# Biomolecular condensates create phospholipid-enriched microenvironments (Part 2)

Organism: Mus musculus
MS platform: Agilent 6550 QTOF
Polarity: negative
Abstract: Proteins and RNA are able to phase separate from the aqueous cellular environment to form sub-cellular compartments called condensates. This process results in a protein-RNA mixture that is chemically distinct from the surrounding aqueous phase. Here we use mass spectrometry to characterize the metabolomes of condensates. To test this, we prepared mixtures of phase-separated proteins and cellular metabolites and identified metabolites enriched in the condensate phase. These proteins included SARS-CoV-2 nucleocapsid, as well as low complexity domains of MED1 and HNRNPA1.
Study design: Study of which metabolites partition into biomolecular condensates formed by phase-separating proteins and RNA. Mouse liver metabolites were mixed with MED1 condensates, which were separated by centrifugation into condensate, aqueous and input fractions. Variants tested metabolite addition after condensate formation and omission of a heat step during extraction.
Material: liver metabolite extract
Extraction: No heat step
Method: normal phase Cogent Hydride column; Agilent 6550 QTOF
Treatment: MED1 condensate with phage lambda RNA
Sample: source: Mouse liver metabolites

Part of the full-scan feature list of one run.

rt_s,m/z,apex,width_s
9,1038.926,3.4e3,15
21,824.981,3.1e3,16
21,1026.947,2.8e3,15
27,788.941,2.8e3,10
27,1138.917,2.3e3,15
27,994.935,2.3e3,9
29,888.935,3.5e3,21
30,988.928,2.4e3,16
31,838.940,2.3e3,8
36,288.006,4.8e4,9
36,139.002,3.2e4,14
37,281.029,4.7e4,10
37,389.077,4.5e4,14
37,121.030,4.2e4,15
37,266.030,4.1e4,12
37,295.032,4.1e4,11
37,282.039,4.0e4,11
37,356.009,3.9e4,14
37,160.025,3.7e4,10
37,172.999,3.7e4,4
37,102.020,3.6e4,11
37,636.081,2.9e4,11
38,331.036,3.3e4,7
38,374.009,3.0e4,14
38,225.003,2.7e4,14
38,698.010,2.6e4,14
38,257.036,2.5e4,14
39,537.636,3.5e4,12
39,286.998,3.4e4,15
39,174.041,3.0e4,14
39,439.007,2.4e4,11
39,357.006,2.3e4,14
40,454.002,3.5e4,12
40,142.995,3.0e4,15
40,205.011,2.3e4,10
41,359.000,3.9e4,20
41,393.011,3.3e4,12
41,131.035,2.5e4,10
41,126.905,2.4e4,14
41,435.007,2.4e4,10
41,339.009,2.4e4,10
41,254.998,2.2e4,7
41,115.076,2.2e4,9
41,333.002,2.1e4,8
42,309.000,4.3e4,20
42,129.092,3.4e4,12
42,270.990,3.3e4,18
42,196.905,2.9e4,11
42,285.002,2.9e4,13
42,441.003,2.9e4,15
42,127.002,2.7e4,15
42,339.327,2.6e4,9
42,493.499,2.4e4,10
42,385.004,2.3e4,10
42,355.003,2.2e4,9
42,401.009,2.1e4,10
42,270.004,1.9e4,8
42,247.940,1.9e4,8
42,563.576,1.8e4,7
43,379.252,4.4e4,13
43,242.988,3.9e4,16
43,92.996,3.6e4,16
43,353.000,3.4e4,15
43,238.980,3.1e4,19
43,311.295,3.1e4,11
43,256.236,3.0e4,15
43,433.011,2.9e4,11
43,215.068,2.5e4,10
43,455.008,2.5e4,11
43,330.002,2.5e4,10
43,36.965,2.5e4,9
43,305.001,2.3e4,11
43,302.008,2.2e4,10
43,375.007,2.0e4,9
43,185.118,1.8e4,6
43,561.018,1.8e4,7
43,591.607,1.7e4,5
43,272.883,1.7e4,7
43,619.019,1.7e4,7
43,416.019,1.7e4,8
43,579.018,1.6e4,7
44,269.249,4.5e4,15
44,185.155,4.3e4,13
44,199.171,4.0e4,13
44,259.002,3.9e4,15
44,313.900,3.6e4,11
44,118.928,3.5e4,15
44,376.992,3.5e4,15
44,234.997,3.4e4,13
44,325.311,3.4e4,11
44,351.047,3.3e4,11
44,325.045,2.9e4,8
44,332.004,2.8e4,6
44,268.996,2.8e4,12
44,146.988,2.7e4,15
44,463.187,2.5e4,10
44,473.011,2.4e4,10
44,505.012,2.4e4,10
44,202.998,2.4e4,9
44,395.389,2.4e4,10
44,289.001,2.4e4,10
44,507.514,2.3e4,9
44,423.420,2.3e4,9
44,523.011,2.3e4,9
44,188.000,2.3e4,10
44,159.940,2.2e4,9
44,549.560,2.2e4,9
44,361.005,2.1e4,6
44,451.451,2.1e4,9
44,143.072,2.1e4,8
44,160.937,2.0e4,10
44,535.544,2.0e4,8
44,62.988,2.0e4,8
44,587.016,1.9e4,8
44,182.990,1.8e4,9
44,292.010,1.7e4,6
44,465.012,1.7e4,8
44,515.013,1.7e4,8
44,405.268,1.7e4,5
44,605.018,1.6e4,8
44,314.899,1.6e4,6
44,605.623,1.6e4,5
44,617.020,1.5e4,6
45,159.066,4.5e4,13
45,218.078,4.2e4,12
45,170.991,4.2e4,20
45,241.217,4.1e4,13
45,391.093,3.1e4,12
45,276.932,2.9e4,10
45,389.011,2.8e4,11
45,367.358,2.5e4,9
45,132.954,2.4e4,9
45,465.467,2.4e4,9
45,129.056,2.3e4,9
45,479.484,2.2e4,8
45,350.914,2.0e4,7
45,199.134,1.8e4,7
45,545.017,1.7e4,7
45,103.003,1.7e4,8
45,228.998,1.7e4,5
45,170.008,1.7e4,6
45,601.020,1.7e4,5
45,471.010,1.6e4,7
45,269.212,1.5e4,7
46,208.935,4.0e4,10
46,99.009,4.0e4,13
46,302.997,3.5e4,13
46,176.999,3.5e4,16
46,187.072,3.4e4,12
46,353.342,3.1e4,11
46,236.921,2.8e4,10
46,508.046,2.8e4,10
46,204.991,2.8e4,11
46,381.373,2.7e4,10
46,171.103,2.6e4,9
46,423.008,2.5e4,11
46,409.405,2.5e4,9
46,403.006,2.2e4,10
46,399.009,2.2e4,10
46,135.971,2.0e4,8
46,196.986,2.0e4,8
46,262.998,2.0e4,9
46,451.009,2.0e4,9
46,565.017,2.0e4,8
46,581.011,1.9e4,8
46,533.015,1.8e4,7
46,213.150,1.8e4,7
46,320.006,1.8e4,9
46,527.008,1.8e4,7
46,591.015,1.7e4,6
46,294.540,1.7e4,7
46,567.014,1.7e4,7
46,501.014,1.7e4,8
46,72.993,1.7e4,5
46,593.019,1.6e4,6
46,210.932,1.6e4,6
47,230.989,4.3e4,18
47,143.108,4.3e4,13
47,227.202,4.2e4,13
47,297.280,3.9e4,12
47,273.073,3.8e4,12
47,213.186,3.8e4,12
47,408.997,3.6e4,13
47,367.002,3.3e4,12
47,490.802,3.3e4,9
47,474.842,3.1e4,7
47,369.005,2.9e4,15
47,335.002,2.9e4,14
47,503.008,2.9e4,11
47,449.000,2.7e4,10
47,417.010,2.7e4,15
47,259.921,2.5e4,8
47,437.436,2.5e4,8
47,517.014,2.4e4,9
47,459.001,2.4e4,14
47,491.006,2.3e4,10
47,320.997,2.3e4,9
47,521.529,2.3e4,9
47,264.999,2.2e4,9
47,487.015,2.2e4,9
47,469.007,2.2e4,9
47,273.890,2.1e4,9
47,531.016,2.0e4,8
47,541.009,2.0e4,8
47,549.016,2.0e4,9
47,437.008,2.0e4,8
47,519.015,1.9e4,8
47,463.009,1.9e4,9
47,453.007,1.9e4,8
47,475.013,1.9e4,6
47,131.945,1.9e4,7
47,535.012,1.9e4,8
47,384.013,1.9e4,7
47,429.010,1.8e4,7
47,407.011,1.8e4,8
47,489.014,1.8e4,8
47,543.016,1.8e4,7
47,457.012,1.8e4,9
47,577.592,1.8e4,7
47,495.014,1.8e4,8
47,497.014,1.8e4,7
47,383.006,1.8e4,9
47,421.007,1.7e4,9
47,563.018,1.7e4,7
47,414.876,1.7e4,5
47,443.013,1.7e4,8
47,461.013,1.7e4,7
47,370.009,1.7e4,7
47,674.035,1.7e4,6
47,595.020,1.7e4,6
47,290.005,1.6e4,4
47,425.013,1.6e4,7
47,611.016,1.6e4,7
47,140.984,1.6e4,7
47,484.016,1.6e4,6
47,631.020,1.6e4,6
47,521.014,1.6e4,6
47,655.020,1.6e4,5
47,557.017,1.5e4,5
47,651.023,1.5e4,6
47,559.014,1.5e4,7
48,294.984,4.6e4,19
48,396.865,4.4e4,10
48,180.990,4.3e4,18
48,361.996,4.3e4,13
48,213.977,4.1e4,4
48,373.009,3.4e4,15
48,89.025,3.4e4,13
48,257.925,3.3e4,11
48,247.094,2.5e4,10
48,467.009,2.4e4,10
48,369.060,2.2e4,8
48,190.998,2.2e4,10
48,296.888,2.1e4,8
48,555.013,2.1e4,9
48,485.009,2.0e4,8
48,206.998,2.0e4,9
48,415.006,2.0e4,8
48,387.006,2.0e4,9
48,513.016,2.0e4,8
48,381.007,1.9e4,9
48,547.014,1.8e4,7
48,483.014,1.8e4,8
48,447.013,1.8e4,7
48,413.009,1.8e4,8
48,434.014,1.8e4,9
48,511.011,1.8e4,8
48,525.014,1.7e4,7
48,507.017,1.7e4,6
48,445.010,1.7e4,6
48,390.018,1.6e4,8
48,156.004,1.6e4,6
48,571.019,1.6e4,6
48,402.009,1.6e4,8
48,284.011,1.5e4,7
51,367.221,4.6e4,4
51,513.165,4.2e4,5
51,397.226,4.2e4,5
51,495.278,4.1e4,6
51,549.286,4.0e4,4
51,282.949,2.5e4,7
52,602.274,3.7e4,7
52,239.096,2.6e4,7
53,512.962,4.3e4,8
53,397.075,4.0e4,16
53,462.967,2.8e4,6
53,414.970,2.4e4,5
55,609.328,3.2e4,6
55,426.133,2.2e4,11
55,307.158,1.7e4,4
56,236.098,2.0e4,8
57,412.116,2.9e4,10
58,212.981,3.7e4,31
58,432.222,3.3e4,6
58,124.986,3.0e4,7
58,427.179,2.4e4,6
58,197.049,1.8e4,11
58,685.019,1.7e4,45
58,706.026,1.4e4,7
58,841.033,1.3e4,5
59,408.996,3.2e4,48
59,517.007,2.4e4,46
59,485.000,2.3e4,5
59,549.012,2.3e4,90
59,613.018,2.1e4,79
59,455.009,2.1e4,98
59,146.988,2.0e4,46
59,581.015,2.0e4,46
59,555.013,2.0e4,87
59,663.021,1.9e4,78
59,567.007,1.9e4,6
59,687.019,1.9e4,78
59,541.007,1.9e4,89
59,627.020,1.8e4,76
59,535.010,1.8e4,16
59,617.015,1.8e4,77
59,713.022,1.7e4,44
59,669.022,1.7e4,74
59,452.997,1.7e4,4
59,705.021,1.7e4,42
59,211.028,1.6e4,9
59,699.020,1.6e4,75
59,591.012,1.6e4,77
59,657.023,1.6e4,73
59,727.023,1.6e4,60
59,731.022,1.6e4,43
59,611.017,1.6e4,40
59,561.015,1.6e4,76
59,589.018,1.6e4,77
59,711.022,1.5e4,72
59,677.023,1.5e4,73
59,719.022,1.5e4,72
59,547.013,1.5e4,80
59,635.026,1.5e4,7
59,625.019,1.5e4,76
59,725.023,1.5e4,20
59,693.021,1.5e4,68
59,769.024,1.5e4,56
59,679.021,1.5e4,73
59,763.025,1.5e4,44
59,759.026,1.5e4,44
59,667.022,1.5e4,16
59,801.030,1.5e4,5
59,715.024,1.4e4,44
59,781.025,1.4e4,44
59,789.028,1.4e4,42
59,787.026,1.4e4,42
59,777.028,1.4e4,44
59,783.026,1.4e4,58
59,827.030,1.4e4,29
59,793.027,1.4e4,43
59,815.030,1.3e4,25
59,753.026,1.3e4,56
59,644.024,1.3e4,9
59,779.027,1.3e4,27
59,708.029,1.2e4,8
60,159.920,4.0e4,10
60,268.993,3.9e4,12
60,435.000,3.1e4,7
60,185.026,3.0e4,12
60,467.007,2.7e4,14
60,163.914,2.7e4,8
60,499.008,2.6e4,9
60,449.011,2.6e4,92
60,441.003,2.6e4,79
60,385.000,2.3e4,6
60,531.013,2.3e4,45
60,523.009,2.2e4,91
60,473.008,2.2e4,55
60,481.012,2.2e4,86
60,505.011,2.2e4,98
60,423.008,2.1e4,127
60,573.011,2.0e4,88
60,595.018,2.0e4,79
60,631.018,1.9e4,78
60,479.010,1.9e4,54
60,545.016,1.9e4,79
60,645.020,1.9e4,77
60,537.014,1.9e4,88
60,637.018,1.9e4,79
60,509.007,1.8e4,15
60,681.020,1.8e4,76
60,503.003,1.8e4,6
60,587.015,1.8e4,88
60,599.014,1.8e4,76
60,619.018,1.8e4,78
60,204.993,1.8e4,44
60,605.015,1.8e4,83
60,304.996,1.8e4,8
60,487.013,1.8e4,89
60,292.991,1.8e4,10
60,529.012,1.7e4,85
60,695.022,1.7e4,71
60,737.023,1.7e4,44
60,673.019,1.7e4,73
60,463.012,1.7e4,77
60,557.017,1.7e4,78
60,461.012,1.7e4,80
60,559.011,1.7e4,76
60,643.019,1.7e4,73
